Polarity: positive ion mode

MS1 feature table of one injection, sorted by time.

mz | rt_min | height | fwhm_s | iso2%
553.550 | 15.88 | 3.7e1 | 6 | -
145.956 | 15.88 | 3.4e1 | 14 | -
615.569 | 15.88 | 2.8e1 | 4 | -
645.596 | 15.88 | 2.6e1 | 4 | -
629.575 | 15.88 | 2.4e1 | 9 | -
583.602 | 15.88 | 2.3e1 | 18 | -
557.467 | 15.88 | 1.1e1 | 3 | -
638.651 | 15.89 | 5.4e1 | 9 | -
560.512 | 15.89 | 4.2e1 | 10 | -
565.543 | 15.89 | 4.0e1 | 4 | -
520.482 | 15.89 | 3.3e1 | 9 | -
450.380 | 15.89 | 2.1e1 | 5 | -
101.007 | 15.89 | 1.9e1 | 5 | -
732.721 | 15.89 | 1.7e1 | 5 | -
636.631 | 15.90 | 5.0e1 | 2 | -
223.992 | 15.90 | 2.5e1 | 11 | -
720.722 | 15.90 | 2.0e1 | 4 | -
697.678 | 15.90 | 1.2e1 | 4 | -
110.018 | 15.90 | 1.1e1 | 4 | -
524.510 | 15.91 | 5.0e1 | 6 | -
588.553 | 15.91 | 4.8e1 | 10 | -
579.561 | 15.91 | 3.6e1 | 3 | -
528.544 | 15.91 | 2.4e1 | 4 | -
702.668 | 15.91 | 2.4e1 | 5 | -
165.995 | 15.91 | 2.3e1 | 12 | -
675.657 | 15.91 | 2.3e1 | 4 | -
677.680 | 15.91 | 2.2e1 | 4 | -
598.626 | 15.91 | 1.8e1 | 8 | -
575.411 | 15.91 | 1.2e1 | 4 | -
513.532 | 15.91 | 1.1e1 | 4 | -
660.641 | 15.91 | 4.6e1 | 16 | -
522.500 | 15.91 | 4.6e1 | 32 | -
508.483 | 15.91 | 3.7e1 | 7 | -
510.507 | 15.91 | 3.6e1 | 3 | -
511.502 | 15.91 | 2.4e1 | 6 | -
558.506 | 15.91 | 2.4e1 | 10 | -
643.598 | 15.91 | 2.3e1 | 7 | -
129.991 | 15.91 | 2.0e1 | 7 | -
383.278 | 15.91 | 1.8e1 | 4 | -
436.363 | 15.91 | 1.4e1 | 7 | -
186.154 | 15.91 | 1.3e1 | 6 | -
141.988 | 15.92 | 4.2e1 | 10 | -
623.607 | 15.92 | 3.1e1 | 5 | -
182.963 | 15.92 | 2.7e1 | 8 | -
498.489 | 15.92 | 2.5e1 | 4 | -
186.148 | 15.92 | 1.5e1 | 6 | -
630.597 | 15.93 | 5.2e1 | 4 | -
612.636 | 15.93 | 2.3e1 | 5 | -
613.546 | 15.93 | 2.1e1 | 4 | -
484.480 | 15.93 | 1.7e1 | 7 | -
681.703 | 15.93 | 1.3e1 | 6 | -
565.552 | 15.94 | 4.1e1 | 5 | -
617.580 | 15.94 | 3.0e1 | 16 | -
103.958 | 15.94 | 2.1e1 | 9 | -
602.565 | 15.95 | 5.3e1 | 4 | -
565.558 | 15.95 | 3.2e1 | 6 | -
637.645 | 15.95 | 3.1e1 | 5 | -
649.653 | 15.95 | 3.0e1 | 4 | -
656.627 | 15.95 | 3.0e1 | 3 | -
496.478 | 15.95 | 2.8e1 | 17 | -
714.704 | 15.95 | 2.1e1 | 4 | -
500.514 | 15.95 | 1.8e1 | 4 | -
514.534 | 15.95 | 1.5e1 | 7 | -
605.580 | 15.96 | 3.7e1 | 9 | -
603.555 | 15.96 | 3.3e1 | 8 | -
541.553 | 15.96 | 2.6e1 | 4 | -
667.682 | 15.96 | 2.4e1 | 4 | -
525.518 | 15.96 | 2.3e1 | 3 | -
661.630 | 15.96 | 2.3e1 | 3 | -
728.715 | 15.96 | 2.0e1 | 7 | -
245.882 | 15.96 | 1.6e1 | 5 | -
138.982 | 15.96 | 1.4e1 | 5 | -
596.609 | 15.96 | 5.4e1 | 24 | -
632.613 | 15.96 | 4.4e1 | 4 | -
658.626 | 15.96 | 3.9e1 | 5 | -
574.532 | 15.96 | 3.4e1 | 3 | -
546.505 | 15.96 | 3.2e1 | 8 | -
506.478 | 15.96 | 2.4e1 | 4 | -
430.910 | 15.96 | 1.5e1 | 9 | -
470.465 | 15.96 | 1.5e1 | 12 | -
530.459 | 15.96 | 1.1e1 | 4 | -
593.575 | 15.97 | 3.9e1 | 14 | -
484.486 | 15.97 | 1.6e1 | 11 | -
599.627 | 15.97 | 1.1e1 | 3 | -
624.638 | 15.98 | 5.4e1 | 16 | -
582.598 | 15.98 | 5.0e1 | 8 | -
602.556 | 15.98 | 4.2e1 | 4 | -
678.686 | 15.98 | 4.2e1 | 7 | -
692.697 | 15.98 | 3.9e1 | 15 | -
628.573 | 15.98 | 3.2e1 | 4 | -
229.141 | 15.98 | 2.7e1 | 6 | -
656.611 | 15.98 | 2.6e1 | 2 | -
675.665 | 15.98 | 2.0e1 | 5 | -
677.688 | 15.98 | 1.8e1 | 5 | -
413.267 | 15.99 | 3.8e1 | 3 | -
672.635 | 15.99 | 3.0e1 | 8 | -
686.657 | 15.99 | 2.7e1 | 3 | -
597.615 | 15.99 | 2.4e1 | 7 | -
215.128 | 15.99 | 2.4e1 | 7 | -
265.967 | 15.99 | 2.0e1 | 11 | -
182.193 | 15.99 | 1.9e1 | 5 | -
603.387 | 15.99 | 1.2e1 | 3 | -
717.692 | 15.99 | 1.2e1 | 6 | -
703.703 | 15.99 | 1.1e1 | 3 | -
664.666 | 16.00 | 5.2e1 | 25 | -
553.543 | 16.00 | 3.5e1 | 10 | -
146.981 | 16.00 | 3.2e1 | 14 | -
584.607 | 16.00 | 3.1e1 | 4 | -
649.633 | 16.00 | 2.9e1 | 6 | -
535.499 | 16.00 | 2.5e1 | 14 | -
651.667 | 16.00 | 2.3e1 | 7 | -
471.343 | 16.00 | 1.9e1 | 5 | -
644.605 | 16.01 | 5.2e1 | 5 | -
674.653 | 16.01 | 4.1e1 | 10 | -
567.562 | 16.01 | 4.0e1 | 9 | -
565.543 | 16.01 | 3.4e1 | 5 | -
273.165 | 16.01 | 2.7e1 | 15 | -
510.493 | 16.02 | 4.9e1 | 11 | -
542.562 | 16.02 | 2.8e1 | 15 | -
569.582 | 16.02 | 2.5e1 | 6 | -
661.650 | 16.02 | 2.5e1 | 4 | -
679.697 | 16.02 | 2.3e1 | 6 | -
511.505 | 16.02 | 1.8e1 | 5 | -
514.525 | 16.02 | 1.5e1 | 4 | -
102.090 | 16.02 | 1.4e1 | 4 | -
284.905 | 16.02 | 1.2e1 | 6 | -
632.604 | 16.02 | 5.2e1 | 9 | -
666.678 | 16.02 | 4.0e1 | 5 | -
522.504 | 16.02 | 3.8e1 | 6 | -
549.524 | 16.02 | 2.7e1 | 10 | -
601.538 | 16.02 | 2.3e1 | 3 | -
662.650 | 16.03 | 4.5e1 | 4 | -
686.650 | 16.03 | 2.8e1 | 3 | -
570.596 | 16.03 | 2.5e1 | 9 | -
689.670 | 16.03 | 2.3e1 | 20 | -
158.962 | 16.03 | 2.0e1 | 3 | -
734.754 | 16.03 | 1.7e1 | 6 | -
500.505 | 16.03 | 1.1e1 | 5 | -
637.635 | 16.04 | 3.6e1 | 6 | -
512.515 | 16.04 | 3.5e1 | 4 | -
595.590 | 16.04 | 3.3e1 | 5 | -
383.283 | 16.04 | 2.1e1 | 10 | -
170.098 | 16.04 | 1.3e1 | 6 | -
508.489 | 16.05 | 3.0e1 | 5 | -
656.606 | 16.05 | 2.9e1 | 7 | -
629.584 | 16.05 | 2.6e1 | 6 | -
670.615 | 16.05 | 2.3e1 | 11 | -
215.124 | 16.05 | 2.0e1 | 3 | -
691.671 | 16.05 | 1.8e1 | 4 | -
504.453 | 16.05 | 1.5e1 | 7 | -
614.564 | 16.06 | 3.8e1 | 21 | -
678.684 | 16.06 | 3.7e1 | 4 | -
652.676 | 16.06 | 3.4e1 | 6 | -
639.663 | 16.06 | 2.7e1 | 11 | -
631.596 | 16.06 | 2.7e1 | 5 | -
532.489 | 16.06 | 2.5e1 | 4 | -
573.518 | 16.06 | 1.7e1 | 3 | -
616.568 | 16.07 | 4.5e1 | 8 | -
186.981 | 16.07 | 3.0e1 | 17 | -
157.086 | 16.07 | 1.1e1 | 3 | -
662.658 | 16.07 | 4.5e1 | 9 | -
560.516 | 16.07 | 4.0e1 | 27 | -
586.537 | 16.07 | 4.0e1 | 5 | -
553.551 | 16.07 | 3.5e1 | 3 | -
658.621 | 16.07 | 3.2e1 | 5 | -
716.686 | 16.07 | 3.2e1 | 7 | -
619.588 | 16.07 | 3.0e1 | 10 | -
718.733 | 16.07 | 2.3e1 | 3 | -
112.089 | 16.07 | 1.9e1 | 4 | -
927.232 | 16.07 | 1.6e1 | 7 | -
676.675 | 16.08 | 3.8e1 | 8 | -
694.702 | 16.08 | 2.7e1 | 3 | -
589.550 | 16.08 | 2.6e1 | 6 | -
627.556 | 16.08 | 1.6e1 | 3 | -
650.658 | 16.09 | 5.0e1 | 13 | -
229.141 | 16.09 | 3.2e1 | 9 | -
621.618 | 16.09 | 2.9e1 | 8 | -
667.680 | 16.09 | 1.8e1 | 4 | -
527.525 | 16.09 | 1.6e1 | 3 | -
136.023 | 16.09 | 1.4e1 | 3 | -
468.457 | 16.09 | 1.1e1 | 3 | -
610.619 | 16.10 | 5.4e1 | 10 | -
145.960 | 16.10 | 2.3e1 | 5 | -
186.986 | 16.10 | 2.1e1 | 9 | -
535.508 | 16.10 | 2.0e1 | 4 | -
223.991 | 16.10 | 2.0e1 | 14 | -
554.436 | 16.10 | 1.6e1 | 8 | -
595.596 | 16.11 | 3.8e1 | 7 | -
600.551 | 16.11 | 3.7e1 | 6 | -
605.568 | 16.11 | 3.6e1 | 7 | -
647.614 | 16.11 | 3.2e1 | 3 | -
679.687 | 16.11 | 3.1e1 | 6 | -
663.650 | 16.11 | 2.9e1 | 7 | -
615.561 | 16.11 | 2.4e1 | 4 | -
182.966 | 16.11 | 2.4e1 | 6 | -
724.667 | 16.11 | 1.6e1 | 4 | -
101.009 | 16.11 | 1.0e1 | 7 | -
609.615 | 16.12 | 4.5e1 | 5 | -
623.627 | 16.12 | 3.5e1 | 5 | -
661.641 | 16.12 | 3.0e1 | 5 | -
523.496 | 16.12 | 2.3e1 | 8 | -
683.606 | 16.12 | 1.4e1 | 6 | -
545.480 | 16.12 | 1.2e1 | 4 | -
530.472 | 16.12 | 1.0e1 | 5 | -
678.694 | 16.13 | 3.9e1 | 4 | -
553.544 | 16.13 | 3.6e1 | 3 | -
522.505 | 16.13 | 3.1e1 | 6 | -
427.289 | 16.13 | 2.4e1 | 3 | -
665.680 | 16.13 | 2.2e1 | 5 | -
659.633 | 16.13 | 2.0e1 | 4 | -
521.487 | 16.13 | 1.9e1 | 4 | -
726.686 | 16.13 | 1.5e1 | 5 | -
569.585 | 16.13 | 3.5e1 | 14 | -
526.538 | 16.13 | 3.4e1 | 5 | -
556.577 | 16.13 | 2.9e1 | 7 | -
702.689 | 16.13 | 2.7e1 | 4 | -
113.017 | 16.13 | 2.1e1 | 3 | -
515.346 | 16.13 | 2.1e1 | 3 | -
627.543 | 16.13 | 1.8e1 | 4 | -
664.667 | 16.14 | 5.2e1 | 7 | -
536.521 | 16.14 | 5.0e1 | 4 | -
628.580 | 16.14 | 3.9e1 | 15 | -
593.588 | 16.14 | 3.7e1 | 8 | -
647.632 | 16.14 | 3.2e1 | 4 | -
642.588 | 16.14 | 2.9e1 | 4 | -
598.627 | 16.14 | 2.4e1 | 14 | -
698.671 | 16.14 | 1.6e1 | 3 | -
112.087 | 16.14 | 1.4e1 | 5 | -
101.508 | 16.14 | 1.4e1 | 2 | -
100.013 | 16.14 | 1.1e1 | 6 | -
650.648 | 16.15 | 4.8e1 | 4 | -
603.556 | 16.15 | 3.2e1 | 7 | -
273.169 | 16.15 | 3.1e1 | 5 | -
601.539 | 16.15 | 2.5e1 | 3 | -
518.474 | 16.15 | 1.7e1 | 5 | -
575.537 | 16.15 | 1.6e1 | 3 | -
419.312 | 16.15 | 1.3e1 | 4 | -
686.651 | 16.16 | 3.5e1 | 7 | -
699.644 | 16.16 | 1.4e1 | 3 | -
450.380 | 16.16 | 1.3e1 | 6 | -
504.459 | 16.16 | 1.1e1 | 7 | -
690.677 | 16.17 | 5.3e1 | 11 | -
607.593 | 16.17 | 4.2e1 | 6 | -
652.671 | 16.17 | 3.9e1 | 9 | -
591.561 | 16.17 | 3.5e1 | 7 | -
649.636 | 16.17 | 3.1e1 | 3 | -
688.681 | 16.17 | 3.0e1 | 5 | -
597.610 | 16.17 | 2.7e1 | 2 | -
718.710 | 16.17 | 2.4e1 | 7 | -
485.339 | 16.17 | 2.2e1 | 5 | -
557.580 | 16.17 | 1.3e1 | 5 | -
630.586 | 16.18 | 4.4e1 | 10 | -
526.522 | 16.18 | 3.5e1 | 5 | -
528.544 | 16.18 | 1.7e1 | 5 | -
531.369 | 16.18 | 1.1e1 | 5 | -
660.631 | 16.18 | 5.2e1 | 9 | -
522.496 | 16.18 | 3.5e1 | 13 | -
551.531 | 16.18 | 3.5e1 | 13 | -
143.958 | 16.18 | 3.4e1 | 3 | -
619.606 | 16.18 | 3.4e1 | 3 | -
692.687 | 16.18 | 3.4e1 | 3 | -
695.714 | 16.18 | 2.0e1 | 7 | -
486.505 | 16.18 | 1.8e1 | 7 | -
401.927 | 16.18 | 1.2e1 | 4 | -
171.149 | 16.18 | 1.0e1 | 6 | -
577.555 | 16.19 | 3.6e1 | 18 | -
583.598 | 16.19 | 2.8e1 | 8 | -
670.629 | 16.19 | 2.5e1 | 13 | -
626.531 | 16.19 | 2.1e1 | 5 | -
744.719 | 16.19 | 1.6e1 | 3 | -
720.663 | 16.19 | 1.4e1 | 5 | -
413.267 | 16.20 | 3.9e1 | 4 | -
593.571 | 16.21 | 4.1e1 | 2 | -
637.636 | 16.21 | 3.8e1 | 5 | -
666.682 | 16.21 | 3.6e1 | 9 | -
589.542 | 16.21 | 3.1e1 | 5 | -
651.664 | 16.21 | 3.0e1 | 6 | -
614.558 | 16.21 | 2.9e1 | 3 | -
304.971 | 16.21 | 2.0e1 | 8 | -
139.991 | 16.22 | 4.3e1 | 6 | -
548.511 | 16.22 | 3.7e1 | 3 | -
572.517 | 16.22 | 3.1e1 | 4 | -
645.602 | 16.22 | 3.0e1 | 3 | -
631.591 | 16.22 | 2.8e1 | 3 | -
508.480 | 16.22 | 2.7e1 | 9 | -
596.603 | 16.23 | 4.8e1 | 8 | -
621.602 | 16.23 | 4.1e1 | 8 | -
510.503 | 16.23 | 3.5e1 | 20 | -
584.616 | 16.23 | 2.8e1 | 2 | -
515.377 | 16.23 | 1.7e1 | 5 | -
141.960 | 16.23 | 1.3e1 | 4 | -
646.620 | 16.24 | 5.4e1 | 11 | -
536.514 | 16.24 | 4.9e1 | 26 | -
540.546 | 16.24 | 4.9e1 | 10 | -
601.549 | 16.24 | 3.1e1 | 7 | -
520.478 | 16.24 | 2.5e1 | 4 | -
615.550 | 16.24 | 2.4e1 | 9 | -
744.740 | 16.24 | 1.7e1 | 7 | -
507.467 | 16.24 | 1.3e1 | 4 | -
524.514 | 16.24 | 5.2e1 | 31 | -
611.637 | 16.24 | 2.9e1 | 8 | -
700.675 | 16.24 | 2.7e1 | 17 | -
649.650 | 16.24 | 2.6e1 | 2 | -
111.519 | 16.24 | 2.5e1 | 5 | -
559.385 | 16.24 | 1.5e1 | 4 | -
766.724 | 16.24 | 1.2e1 | 4 | -
662.661 | 16.25 | 4.6e1 | 6 | -
674.666 | 16.25 | 4.2e1 | 4 | -
575.516 | 16.25 | 2.7e1 | 4 | -
535.506 | 16.25 | 2.4e1 | 6 | -
112.518 | 16.25 | 1.5e1 | 5 | -
734.752 | 16.25 | 1.4e1 | 5 | -
102.088 | 16.25 | 1.4e1 | 4 | -
105.959 | 16.25 | 1.1e1 | 5 | -
555.444 | 16.25 | 1.1e1 | 3 | -
596.610 | 16.26 | 5.4e1 | 4 | -
621.614 | 16.26 | 3.8e1 | 8 | -
617.591 | 16.26 | 3.5e1 | 5 | -
642.593 | 16.26 | 3.0e1 | 9 | -
338.340 | 16.26 | 2.8e1 | 22 | -
547.491 | 16.26 | 2.2e1 | 11 | -
671.623 | 16.26 | 2.1e1 | 5 | -
545.475 | 16.26 | 1.3e1 | 4 | -
616.578 | 16.27 | 4.9e1 | 47 | -
607.596 | 16.27 | 4.4e1 | 16 | -
413.272 | 16.27 | 3.7e1 | 4 | -
603.560 | 16.27 | 3.5e1 | 5 | -
525.515 | 16.27 | 2.7e1 | 3 | -
383.277 | 16.27 | 2.2e1 | 12 | -
494.473 | 16.27 | 1.7e1 | 4 | -
186.150 | 16.27 | 1.6e1 | 19 | -
740.715 | 16.27 | 1.6e1 | 4 | -
136.021 | 16.27 | 1.4e1 | 7 | -
602.560 | 16.28 | 4.6e1 | 14 | -
593.581 | 16.28 | 4.4e1 | 7 | -
539.530 | 16.28 | 2.8e1 | 6 | -
661.640 | 16.28 | 2.7e1 | 5 | -
532.490 | 16.28 | 2.6e1 | 14 | -
541.549 | 16.28 | 2.5e1 | 13 | -
182.190 | 16.28 | 2.4e1 | 10 | -
528.541 | 16.28 | 2.1e1 | 4 | -
559.489 | 16.28 | 1.7e1 | 3 | -
637.652 | 16.29 | 3.4e1 | 5 | -
600.542 | 16.29 | 2.5e1 | 8 | -
217.108 | 16.29 | 1.8e1 | 4 | -
567.567 | 16.29 | 4.3e1 | 10 | -
143.961 | 16.29 | 3.7e1 | 9 | -
684.629 | 16.29 | 3.2e1 | 4 | -
158.964 | 16.29 | 3.0e1 | 4 | -
399.308 | 16.29 | 2.2e1 | 4 | -
301.146 | 16.29 | 1.8e1 | 5 | -
610.621 | 16.30 | 5.0e1 | 6 | -
427.293 | 16.30 | 3.1e1 | 4 | -
140.996 | 16.30 | 2.7e1 | 4 | -
679.704 | 16.30 | 2.4e1 | 5 | -
681.692 | 16.30 | 2.0e1 | 3 | -
699.635 | 16.30 | 1.7e1 | 7 | -
573.510 | 16.30 | 1.6e1 | 3 | -
548.517 | 16.31 | 4.6e1 | 25 | -
520.483 | 16.31 | 2.6e1 | 3 | -
103.959 | 16.31 | 1.9e1 | 4 | -
421.344 | 16.31 | 1.5e1 | 4 | -
742.702 | 16.31 | 1.4e1 | 7 | -
678.674 | 16.32 | 4.6e1 | 6 | -
526.539 | 16.32 | 3.7e1 | 7 | -
609.612 | 16.32 | 3.3e1 | 4 | -
718.721 | 16.32 | 2.7e1 | 7 | -
704.702 | 16.32 | 2.7e1 | 8 | -
612.640 | 16.32 | 2.3e1 | 6 | -
519.455 | 16.32 | 1.4e1 | 4 | -
660.641 | 16.33 | 5.2e1 | 17 | -
646.626 | 16.33 | 5.2e1 | 4 | -
624.630 | 16.33 | 4.6e1 | 3 | -
540.539 | 16.33 | 4.4e1 | 3 | -
666.673 | 16.33 | 3.6e1 | 5 | -
706.691 | 16.33 | 2.8e1 | 5 | -
103.956 | 16.33 | 2.8e1 | 4 | -
698.667 | 16.33 | 2.5e1 | 4 | -
629.582 | 16.33 | 2.2e1 | 9 | -
111.516 | 16.33 | 2.0e1 | 4 | -
927.244 | 16.33 | 1.4e1 | 5 | -
265.965 | 16.34 | 3.8e1 | 18 | -
539.536 | 16.34 | 3.1e1 | 9 | -
684.642 | 16.34 | 2.7e1 | 6 | -
215.128 | 16.34 | 2.5e1 | 4 | -
572.507 | 16.34 | 2.2e1 | 4 | -
669.611 | 16.34 | 1.3e1 | 4 | -
658.622 | 16.35 | 4.1e1 | 8 | -
574.524 | 16.35 | 3.7e1 | 9 | -
534.496 | 16.35 | 3.3e1 | 5 | -
600.531 | 16.35 | 2.9e1 | 4 | -
546.503 | 16.35 | 2.2e1 | 5 | -
653.665 | 16.35 | 2.0e1 | 5 | -
641.574 | 16.35 | 1.7e1 | 5 | -
146.981 | 16.35 | 4.0e1 | 22 | -
526.537 | 16.35 | 3.9e1 | 6 | -
619.592 | 16.35 | 3.8e1 | 6 | -
129.990 | 16.35 | 3.0e1 | 7 | -
229.142 | 16.35 | 2.9e1 | 9 | -
336.330 | 16.35 | 2.1e1 | 3 | -
